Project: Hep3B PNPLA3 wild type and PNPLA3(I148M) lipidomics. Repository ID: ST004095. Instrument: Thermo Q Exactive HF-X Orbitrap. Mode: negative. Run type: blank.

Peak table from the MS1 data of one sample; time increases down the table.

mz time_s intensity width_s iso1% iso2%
241.010 266 7.3e3 14 - -
288.992 266 6.8e3 36 - -
274.977 266 6.3e3 10 - -
640.843 266 7.4e3 12 - -
299.223 266 7.4e3 34 - -
686.839 268 1.1e4 150 - -
286.951 268 7.2e3 32 - -
356.924 268 7.0e3 9 - -
350.086 269 8.0e3 7 - -
761.605 270 1.0e4 51 - -
208.973 270 8.1e3 17 - -
692.856 270 7.4e3 13 - -
280.967 270 7.1e3 18 - -
389.119 272 6.4e3 18 - -
371.154 273 7.2e3 20 - -
269.861 273 6.7e3 9 - -
292.019 274 7.0e3 8 - -
341.270 275 8.0e3 17 - -
332.922 276 8.4e3 29 - -
217.107 276 6.4e3 11 - -
602.876 277 1.1e4 68 - -
472.918 277 7.7e3 24 - -
718.857 277 7.2e3 10 - -
414.890 277 6.7e3 5 - -
341.306 277 6.4e3 8 - -
462.880 278 1.1e4 23 - -
343.995 278 6.9e3 15 - -
202.939 278 6.8e3 8 - -
287.223 280 6.5e3 12 - -
397.369 281 9.7e3 23 - -
634.894 281 8.3e3 23 - -
676.882 281 7.5e3 20 - -
294.982 282 9.7e3 35 - -
250.145 282 6.7e3 7 - -
295.228 283 8.9e3 81 - -
285.909 283 8.6e3 27 - -
327.218 283 8.2e3 32 - -
598.855 284 1.0e4 19 - -
227.129 285 9.7e3 26 - -
274.088 285 7.3e3 14 - -
673.322 286 8.7e3 11 - -
376.067 287 1.0e4 24 - -
530.868 287 9.4e3 29 - -
572.924 287 8.4e3 17 - -
231.124 287 7.7e3 9 - -
455.153 287 7.2e3 11 - -
326.972 287 6.7e3 6 - -
414.890 287 6.6e3 8 - -
292.019 287 6.4e3 8 - -
608.894 288 1.0e4 36 - -
236.142 288 9.0e3 22 - -
398.913 288 8.6e3 11 - -
212.895 288 6.8e3 7 - -
781.531 291 8.3e3 6 - -
400.909 292 9.8e3 35 - -
241.144 292 7.3e3 17 - -
257.212 292 6.8e3 7 - -
209.004 293 7.8e3 22 - -
230.986 294 1.2e4 43 - -
215.005 294 6.4e3 10 - -
213.911 294 1.2e4 18 - -
272.861 294 1.2e4 30 - -
270.860 294 7.6e3 19 - -
673.322 294 6.9e3 10 - -
302.827 294 6.6e3 11 - -
394.892 295 1.0e4 30 - -
598.855 295 9.6e3 6 - -
468.897 296 1.1e4 17 - -
297.957 296 9.2e3 10 - -
294.983 298 9.7e3 8 - -
224.999 298 9.5e3 85 - -
371.153 298 9.4e3 14 - -
285.909 298 8.1e3 22 - -
325.201 298 7.4e3 10 - -
425.400 299 7.8e3 13 - -
779.531 300 1.1e4 10 - -
204.114 300 9.7e3 44 - -
816.607 300 9.1e3 10 - -
341.004 300 7.2e3 32 - -
604.873 300 7.0e3 12 - -
294.179 301 1.5e4 33 - -
327.181 301 9.0e3 10 - -
302.832 301 9.0e3 8 - -
230.956 301 6.9e3 8 - -
644.851 302 1.2e4 23 - -
274.977 302 6.8e3 6 - -
712.839 303 1.0e4 15 - -
259.119 303 6.7e3 9 - -
214.253 304 2.3e4 14 - -
295.228 304 1.0e4 15 - -
634.894 305 8.8e3 9 - -
215.005 305 7.7e3 13 - -
246.093 306 1.1e4 27 - -
602.876 306 9.5e3 36 - -
217.112 306 9.5e3 14 - -
261.099 306 8.8e3 7 - -
200.119 306 6.8e3 7 - -
316.128 307 8.1e3 12 - -
296.893 307 7.2e3 4 - -
540.906 308 1.0e4 86 - -
466.900 308 9.0e3 8 - -
302.828 309 1.0e4 21 - -
231.985 309 9.0e3 14 - -
285.171 309 7.2e3 12 - -
221.082 310 9.6e3 17 - -
530.867 310 9.8e3 21 - -
229.937 311 8.4e3 30 - -
376.067 313 1.0e4 8 - -
261.099 313 9.1e3 10 - -
389.119 313 9.8e3 12 - -
326.972 313 8.4e3 12 - -
241.010 314 7.3e3 8 - -
297.957 314 6.9e3 9 - -
208.973 314 6.8e3 17 - -
462.880 315 1.3e4 23 - -
327.218 315 6.5e3 9 - -
315.116 316 9.7e3 29 - -
212.985 316 9.0e3 7 - -
628.876 316 7.3e3 16 - -
502.027 316 6.6e3 8 - -
299.223 317 1.1e4 25 - -
243.196 317 7.1e3 9 - -
536.884 318 1.0e4 37 - -
373.050 318 8.1e3 12 - -
294.982 319 1.3e4 35 - -
202.939 319 7.2e3 13 - -
397.369 320 1.0e4 6 - -
255.233 320 7.7e3 7 - -
272.899 320 7.2e3 7 - -
255.160 320 7.2e3 7 - -
481.332 321 1.8e4 49 - -
488.000 321 9.6e3 108 - -
230.931 321 8.9e3 9 - -
482.877 322 1.2e4 83 - -
376.067 322 1.0e4 6 - -
781.530 322 9.5e3 7 - -
230.956 322 7.3e3 14 - -
649.126 323 1.0e4 10 - -
229.937 323 9.8e3 22 - -
761.603 323 9.6e3 13 - -
399.184 323 9.2e3 10 - -
224.999 323 8.4e3 9 - -
280.967 323 8.1e3 33 - -
274.088 323 7.8e3 10 - -
335.891 323 7.1e3 12 - -
248.888 324 7.7e3 14 - -
560.888 325 1.3e4 66 - -
209.004 325 1.1e4 11 - -
371.153 325 9.8e3 11 - -
472.918 325 9.0e3 9 - -
608.895 325 8.1e3 8 - -
280.898 325 7.8e3 4 - -
290.942 326 1.2e4 49 - -
394.892 326 1.1e4 49 - -
319.116 326 9.2e3 8 - -
292.019 326 8.1e3 8 - -
425.400 326 7.4e3 6 - -
468.897 327 1.1e4 22 - -
215.005 327 7.9e3 18 - -
686.839 328 1.3e4 18 - -
628.876 328 1.3e4 5 - -
230.986 328 1.1e4 10 - -
572.924 328 1.0e4 14 - -
221.082 328 8.5e3 16 - -
326.972 328 7.9e3 5 - -
297.957 329 9.8e3 7 - -
862.592 329 7.8e3 6 - -
624.869 330 1.5e4 56 - -
212.985 330 1.0e4 10 - -
235.933 330 9.8e3 7 - -
261.099 330 9.5e3 22 - -
343.995 331 1.1e4 8 - -
225.113 331 8.1e3 8 - -
598.856 331 7.7e3 23 - -
224.999 331 6.7e3 7 - -
273.135 331 6.6e3 8 - -
226.801 331 6.5e3 9 - -
656.886 332 1.2e4 18 - -
209.004 332 1.2e4 12 - -
673.322 332 1.0e4 33 - -
602.877 332 9.4e3 13 - -
396.891 332 8.4e3 14 - -
218.986 333 1.3e4 52 - -
530.868 333 1.1e4 23 - -
243.496 333 9.1e3 9 - -
296.893 334 1.3e4 37 - -
202.928 334 1.2e4 61 - -
634.894 334 8.4e3 11 - -
286.027 335 7.6e3 12 - -
226.911 336 1.1e4 8 - -
332.922 336 9.9e3 18 - -
263.065 336 9.5e3 52 - -
213.077 336 7.3e3 11 - -
231.985 337 1.3e4 33 - -
227.129 337 1.1e4 15 - -
326.972 337 1.0e4 7 - -
239.129 339 1.5e4 79 - -
492.991 339 1.2e4 22 - -
297.162 339 1.0e4 6 - -
270.860 339 9.4e3 17 - -
761.603 340 7.8e3 6 - -
299.223 340 7.3e3 6 - -
250.965 342 1.4e4 22 - -
399.184 342 1.3e4 18 - -
285.909 342 1.0e4 8 - -
424.912 342 1.0e4 21 - -
299.186 342 8.0e3 25 - -
217.072 342 7.1e3 8 - -
214.259 343 2.2e4 10 - -
229.008 343 1.4e4 49 - -
502.027 343 8.2e3 5 - -
221.082 343 1.3e4 11 - -
298.156 344 1.2e4 38 - -
488.894 344 1.1e4 10 - -
238.932 344 9.8e3 15 - -
271.155 345 1.0e4 23 - -
245.139 345 8.8e3 11 - -
566.906 346 1.8e4 36 - -
294.982 347 1.1e4 9 - -
628.876 348 8.7e3 7 - -
213.113 349 1.3e4 51 - -
298.957 349 1.3e4 83 - -
215.005 349 1.0e4 11 - -
235.933 349 1.0e4 17 - -
294.179 349 1.0e4 7 - -
356.924 349 7.9e3 9 - -
602.876 350 1.4e4 10 - -
536.884 350 9.9e3 23 - -
572.924 350 9.5e3 8 - -
608.895 350 9.4e3 10 - -
761.596 350 9.1e3 9 - -
534.888 353 1.5e4 38 - -
634.893 353 1.0e4 8 - -
425.400 353 9.9e3 11 - -
670.865 353 9.0e3 15 - -
781.530 354 1.3e4 10 - -
241.108 354 1.3e4 31 - -
333.095 354 9.6e3 12 - -
224.999 355 8.3e3 24 - -
249.971 355 7.1e3 6 - -
214.261 356 2.9e4 70 - -
576.863 356 1.9e4 16 - -
270.860 356 1.1e4 7 - -
488.893 357 1.3e4 8 - -
373.050 357 1.2e4 17 - -
204.041 357 1.1e4 54 - -
650.868 358 1.4e4 30 - -
550.864 358 1.4e4 39 - -
686.839 358 1.2e4 24 - -
246.092 358 9.0e3 10 - -
439.416 358 7.2e3 8 - -
628.875 359 8.5e3 11 - -
608.895 360 1.1e4 5 - -
389.119 360 9.1e3 5 - -
656.886 360 8.3e3 11 - -
229.937 360 7.8e3 6 - -
899.052 361 8.2e3 8 - -
271.192 362 1.5e4 58 - -
230.986 362 1.4e4 33 - -
761.602 362 8.0e3 7 - -
343.995 363 9.7e3 8 - -
277.145 364 1.3e4 53 - -
327.180 364 7.1e3 6 - -
472.918 365 1.2e4 15 - -
313.165 365 1.0e4 18 - -
618.851 366 1.6e4 22 - -
328.128 367 1.6e4 47 - -
294.982 367 1.5e4 6 - -
295.228 367 1.1e4 6 - -
213.982 368 2.1e4 22 - -
399.184 368 1.5e4 9 - -
378.985 369 2.4e4 49 - -
211.097 369 1.8e4 8 - -
624.869 369 1.7e4 38 - -
598.855 369 1.3e4 15 - -
239.092 370 2.0e4 33 - -
273.034 370 1.3e4 79 - -
299.186 370 1.2e4 8 - -
296.981 371 1.5e4 21 - -
313.238 372 2.9e4 59 - -
781.530 373 2.4e4 65 - -
290.942 373 1.3e4 21 - -
673.321 373 1.2e4 6 - -
299.259 373 2.6e4 59 - -
326.972 373 2.2e4 27 - -
236.105 373 2.1e4 16 - -
779.530 373 1.8e4 10 - -
791.614 373 1.8e4 8 - -
913.593 373 1.7e4 6 - -
723.626 373 1.4e4 14 - -
744.636 373 1.3e4 9 - -
556.881 374 2.2e4 18 - -
221.154 374 2.1e4 24 - -
283.192 374 1.7e4 41 - -
699.605 374 1.6e4 10 - -
576.863 374 1.6e4 18 - -
298.156 374 1.6e4 26 - -
209.004 374 1.2e4 30 - -
340.203 375 2.7e4 26 - -
857.573 376 3.3e4 48 - -
297.243 376 2.6e4 46 - -
410.314 376 1.8e4 8 - -
372.901 376 1.4e4 7 - -
213.076 376 1.4e4 12 - -
369.337 376 1.3e4 7 - -
332.922 376 1.3e4 6 - -
766.621 377 1.8e4 15 - -
215.092 377 1.8e4 13 - -
283.264 377 1.7e4 45 - -
241.108 377 1.5e4 6 - -
294.982 377 1.2e4 6 - -
295.228 377 1.1e4 8 - -
315.254 378 2.4e4 19 - -
560.888 378 1.6e4 10 - -
355.158 379 1.7e4 23 - -
243.124 379 1.4e4 13 - -
298.957 380 1.8e4 60 - -
246.093 380 1.1e4 9 - -
440.889 381 1.9e4 16 - -
323.122 381 1.8e4 28 - -
227.982 381 1.8e4 26 - -
214.264 382 3.2e4 7 - -
211.097 382 2.3e4 27 - -
274.977 382 1.9e4 66 - -
227.129 383 1.2e4 4 - -
271.192 383 1.2e4 11 - -
271.228 384 3.2e4 39 - -
717.612 384 3.2e4 48 - -
862.595 384 2.8e4 55 - -
588.898 384 2.6e4 40 - -
257.176 384 2.0e4 21 - -
673.322 384 1.3e4 8 - -
209.004 384 1.1e4 9 - -
367.906 384 1.1e4 7 - -
779.531 385 2.3e4 19 - -
230.986 385 1.6e4 48 - -
404.929 385 1.5e4 11 - -
229.108 385 1.4e4 40 - -
534.888 385 1.2e4 7 - -
758.588 386 3.6e4 47 69 -
203.941 386 1.5e4 9 - -
383.353 386 1.3e4 8 - -
530.310 386 1.2e4 8 - -
748.620 388 3.3e4 40 - -
999.047 388 1.7e4 6 - -
230.904 388 1.6e4 6 - -
229.008 388 1.3e4 10 - -
249.032 388 1.3e4 12 - -
858.574 389 2.6e4 39 - -
410.315 389 1.9e4 6 - -
508.876 389 2.0e4 43 - -
566.905 389 1.7e4 7 - -
718.614 390 1.8e4 14 - -
270.860 390 1.3e4 8 - -
738.618 390 1.2e4 9 - -
269.212 391 2.4e4 45 - -
233.154 391 2.2e4 64 - -
401.083 392 2.8e4 25 - -
272.861 392 2.2e4 50 - -
213.113 392 1.3e4 14 - -
716.617 393 3.7e4 59 - -
242.498 393 3.1e4 15 - -
203.936 393 2.8e4 9 - -
608.894 394 1.4e4 11 - -
294.982 394 1.2e4 11 - -
372.901 395 2.0e4 15 - -
285.207 396 2.6e4 52 - -
355.158 396 2.1e4 28 - -
733.566 397 2.2e4 41 - -
277.145 398 1.8e4 28 - -
243.124 398 1.3e4 140 - -
468.897 398 1.2e4 7 - -
294.180 399 1.4e4 21 - -
373.050 400 1.5e4 8 - -
481.332 401 2.5e4 59 - -
400.909 401 1.7e4 11 - -
369.338 401 1.4e4 10 - -
315.116 401 1.2e4 9 - -
248.888 401 1.1e4 6 - -
371.153 402 1.6e4 94 - -
326.972 402 1.5e4 18 - -
213.982 402 1.5e4 43 - -
765.610 403 2.2e4 13 - -
455.411 403 2.0e4 32 - -
296.981 403 1.9e4 34 - -
791.614 403 1.7e4 15 - -
718.615 403 1.7e4 17 - -
624.868 404 1.6e4 6 - -
999.045 405 2.3e4 19 - -
576.864 405 1.6e4 17 - -
676.881 405 1.6e4 9 - -
766.620 405 1.2e4 18 - -
249.032 405 1.1e4 22 - -
387.103 406 2.2e4 14 - -
556.881 406 1.7e4 27 - -
229.937 406 1.3e4 7 - -
410.314 408 2.4e4 26 - -
481.463 408 1.5e4 10 - -
271.192 408 1.1e4 12 - -
455.153 408 1.3e4 8 - -
